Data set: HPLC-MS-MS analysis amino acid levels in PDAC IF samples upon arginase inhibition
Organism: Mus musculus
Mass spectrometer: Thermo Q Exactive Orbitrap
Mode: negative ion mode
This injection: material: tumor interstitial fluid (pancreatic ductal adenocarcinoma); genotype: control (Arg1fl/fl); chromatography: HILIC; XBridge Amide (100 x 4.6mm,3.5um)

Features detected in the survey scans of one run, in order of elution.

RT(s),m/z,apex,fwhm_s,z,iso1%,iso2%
307,158.8710,5.3e4,56,-,-,-
307,304.0755,3.4e4,28,-,-,-
307,112.9993,2.9e4,69,-,-,-
307,245.8946,2.8e4,15,-,-,-
307,87.0202,2.2e4,34,-,-,-
307,434.2662,1.8e4,25,-,-,-
308,96.0091,3.2e4,103,-,-,-
308,326.1107,2.4e4,16,-,-,-
308,176.8434,2.1e4,19,-,-,-
310,62.0394,1.7e4,10,-,-,-
310,120.0316,1.5e4,9,-,-,-
311,82.0301,7.1e4,148,-,-,-
311,60.0197,4.6e4,10,-,-,-
311,162.0772,1.9e4,10,-,-,-
311,255.2189,1.7e4,16,-,-,-
311,117.0459,1.5e4,15,-,-,-
311,417.5513,1.4e4,9,-,-,-
313,195.8108,1.0e5,38,-,-,-
313,199.8050,5.9e4,38,-,-,-
313,171.8744,5.6e4,51,-,-,-
313,243.8992,5.3e4,34,-,-,-
313,124.0516,3.2e4,24,-,-,-
313,284.9921,2.0e4,25,-,-,-
313,396.2785,1.9e4,8,-,-,-
313,77.0287,1.8e4,6,-,-,-
313,241.0306,1.7e4,6,-,-,-
313,157.0619,1.6e4,16,-,-,-
314,105.9604,4.4e4,68,-,-,-
314,208.9749,3.8e4,28,-,-,-
314,123.0564,3.6e4,95,-,-,-
314,134.8999,3.0e4,13,-,-,-
314,213.1859,1.5e4,10,-,-,-
316,134.8893,3.2e4,25,-,-,-
316,120.0567,2.5e4,34,-,-,-
316,372.2763,2.1e4,18,-,-,-
317,141.0115,6.5e4,18,-,-,-
317,61.9904,1.6e4,9,-,-,-
320,85.0047,1.6e5,158,-,-,-
320,417.2990,3.0e4,25,-,-,-
320,124.9841,2.0e4,24,-,-,-
320,115.0513,1.7e4,19,-,-,-
322,158.9119,4.9e5,70,-,-,-
322,132.9002,3.4e5,24,-,-,-
322,162.9399,3.0e5,51,-,-,-
322,153.8686,2.0e5,19,-,-,-
322,155.8657,1.1e5,21,-,-,-
322,159.9393,9.5e4,35,-,-,-
322,138.8902,6.6e4,19,-,-,-
322,156.9446,3.3e4,34,-,-,-
322,161.9137,3.3e4,21,-,-,-
322,97.0406,3.1e4,65,-,-,-
322,154.8688,2.5e4,13,-,-,-
322,254.0154,2.5e4,47,-,-,-
322,228.2050,2.3e4,32,-,-,-
322,99.9254,2.3e4,22,-,-,-
322,61.9750,2.3e4,44,-,-,-
322,172.8425,2.3e4,10,-,-,-
322,225.7958,2.2e4,27,-,-,-
322,150.8892,2.0e4,19,-,-,-
322,119.0393,2.0e4,7,-,-,-
323,143.9915,1.5e5,62,-,-,-
323,160.9354,1.3e5,21,-,-,-
323,109.0043,5.1e4,67,-,-,-
323,61.9899,3.9e4,34,-,-,-
323,236.9529,3.3e4,19,-,-,-
323,206.1632,2.8e4,40,-,-,-
323,110.0359,2.7e4,25,-,-,-
323,180.0878,1.6e4,7,-,-,-
325,137.9180,1.4e5,22,-,-,-
325,159.9654,1.3e5,57,-,-,-
325,248.9733,1.3e5,77,-,-,-
325,164.9381,2.7e4,48,-,-,-
325,79.0304,2.1e4,21,-,-,-
325,263.0156,2.0e4,16,-,-,-
326,219.0146,2.0e5,26,-,-,-
326,121.9440,1.7e5,44,-,-,-
326,106.0410,1.2e5,24,-,-,-
326,105.0457,1.2e5,177,-,-,-
326,271.2277,8.4e4,21,-,-,-
326,141.0116,7.0e4,23,-,-,-
326,86.0251,2.4e4,65,-,-,-
326,135.0201,2.1e4,28,-,-,-
328,119.9470,5.4e5,28,-,-,-
328,94.9251,5.1e5,7,-,-,-
328,135.9210,4.8e5,19,-,-,-
328,160.9115,4.2e5,70,-,-,-
328,118.9695,2.8e5,18,-,-,-
328,194.9059,1.5e5,12,-,-,-
328,169.8776,1.3e5,31,-,-,-
328,112.8958,1.2e5,6,-,-,-
328,184.8318,1.2e5,6,-,-,-
328,182.8345,8.9e4,6,-,-,-
328,96.9220,5.6e4,7,-,-,-
328,336.9711,5.5e4,7,-,-,-
328,352.9453,4.1e4,9,-,-,-
328,94.0298,3.9e4,13,-,-,-
328,186.8288,3.0e4,6,-,-,-
328,132.0568,2.8e4,28,-,-,-
328,239.0673,2.1e4,18,-,-,-
328,129.0243,2.1e4,10,-,-,-
329,69.0094,5.3e5,213,-,-,-
329,111.0088,4.8e5,15,1,5,-
329,99.0087,4.7e5,15,-,-,-
329,134.9435,3.3e5,10,-,-,-
329,98.0246,2.9e5,21,-,-,-
329,130.9573,2.6e5,7,-,-,-
329,347.0259,2.6e5,12,1,15,-
329,117.9287,2.4e5,9,-,-,-
329,114.9363,1.9e5,35,-,-,-
329,172.9580,1.6e5,10,-,-,-
329,173.0045,1.5e5,7,-,-,-
329,269.2121,1.4e5,22,-,-,-
329,216.0148,1.2e5,21,-,-,-
329,289.0564,1.1e5,28,-,-,-
329,254.9679,1.1e5,9,-,-,-
329,238.9938,1.1e5,13,-,-,-
329,210.9316,8.9e4,6,-,-,-
329,156.0014,8.8e4,24,-,-,-
329,114.9341,8.3e4,7,-,-,-
329,383.0026,6.9e4,21,-,-,-
329,230.9233,6.5e4,7,-,-,-
329,398.0318,6.3e4,21,-,-,-
329,328.9006,5.2e4,10,-,-,-
329,312.9268,4.9e4,6,-,-,-
329,191.1077,4.1e4,45,-,-,-
329,214.9496,3.4e4,9,-,-,-
329,320.9973,3.3e4,7,-,-,-
329,206.8790,2.6e4,7,-,-,-
329,112.0153,2.4e4,41,-,-,-
331,267.1965,6.0e5,7,1,18,-
331,393.2780,5.4e5,9,1,22,29
331,165.0194,4.9e5,9,-,-,-
331,85.0299,3.4e5,17,-,-,-
331,115.0037,3.0e5,13,-,-,-
331,413.1821,2.5e5,4,-,-,-
331,135.9452,1.8e5,6,-,-,-
331,391.9779,1.6e5,6,-,-,-
331,301.0516,1.2e5,7,-,-,-
331,151.0401,1.2e5,10,-,-,-
331,263.0408,1.0e5,6,-,-,-
331,311.1689,9.8e4,10,-,-,-
331,325.1845,7.3e4,16,-,-,-
331,94.9806,7.1e4,13,-,-,-
331,83.0142,6.4e4,13,-,-,-
331,365.2467,6.2e4,10,-,-,-
331,137.9406,5.8e4,7,-,-,-
331,393.9746,5.7e4,4,-,-,-
331,118.9269,4.3e4,7,-,-,-
331,299.2592,3.7e4,10,-,-,-
332,410.0954,3.4e5,4,-,-,-
332,163.0402,3.2e5,7,-,-,-
332,275.1419,2.7e5,6,-,-,-
332,177.0405,2.4e5,9,-,-,-
332,63.9624,1.8e5,6,-,-,-
332,277.1576,1.7e5,6,-,-,-
332,205.1598,1.7e5,50,-,-,-
332,116.0540,1.5e5,4,-,-,-
332,267.0904,1.5e5,7,-,-,-
332,191.0563,1.1e5,9,-,-,-
332,293.1759,8.9e4,7,-,-,-
332,167.1079,6.8e4,7,-,-,-
333,237.1496,6.3e5,6,-,-,-
333,202.0511,5.8e5,6,-,-,-
333,333.2073,5.4e5,7,1,19,-
333,333.1112,5.2e5,7,-,-,-
333,163.0765,3.7e5,7,-,-,-
333,253.1446,3.5e5,6,-,-,-
333,211.1340,3.4e5,7,-,-,-
333,220.1013,3.1e5,6,-,-,-
333,447.1347,2.8e5,6,-,-,-
333,335.2232,2.0e5,6,-,-,-
333,181.0507,1.9e5,7,-,-,-
333,183.1027,1.8e5,7,-,-,-
333,227.0327,1.8e5,7,-,-,-
333,211.0588,1.7e5,7,-,-,-
333,135.0759,1.6e5,7,-,-,-
333,141.0921,1.6e5,7,-,-,-
333,335.1082,1.5e5,7,-,-,-
333,427.1980,1.5e5,4,-,-,-
333,205.0354,1.5e5,10,-,-,-
333,207.1027,1.3e5,7,-,-,-
333,221.0819,1.2e5,4,-,-,-
333,192.9456,1.1e5,6,-,-,-
333,313.2385,1.0e5,8,-,-,-
333,233.1181,1.0e5,6,-,-,-
333,315.2543,1.0e5,7,-,-,-
333,283.1916,9.9e4,6,-,-,-
333,404.1883,9.7e4,6,-,-,-
333,345.2286,9.7e4,4,-,-,-
333,227.1654,9.6e4,7,-,-,-
333,171.0777,9.5e4,6,-,-,-
333,285.2071,9.4e4,6,-,-,-
333,199.1340,8.9e4,9,-,-,-
333,228.1604,8.1e4,6,-,-,-
333,227.1291,7.3e4,6,-,-,-
333,142.9986,7.0e4,6,-,-,-
333,163.0614,6.8e4,12,-,-,-
333,287.2230,6.6e4,6,-,-,-
333,497.1669,6.1e4,6,-,-,-
333,153.0557,6.0e4,7,-,-,-
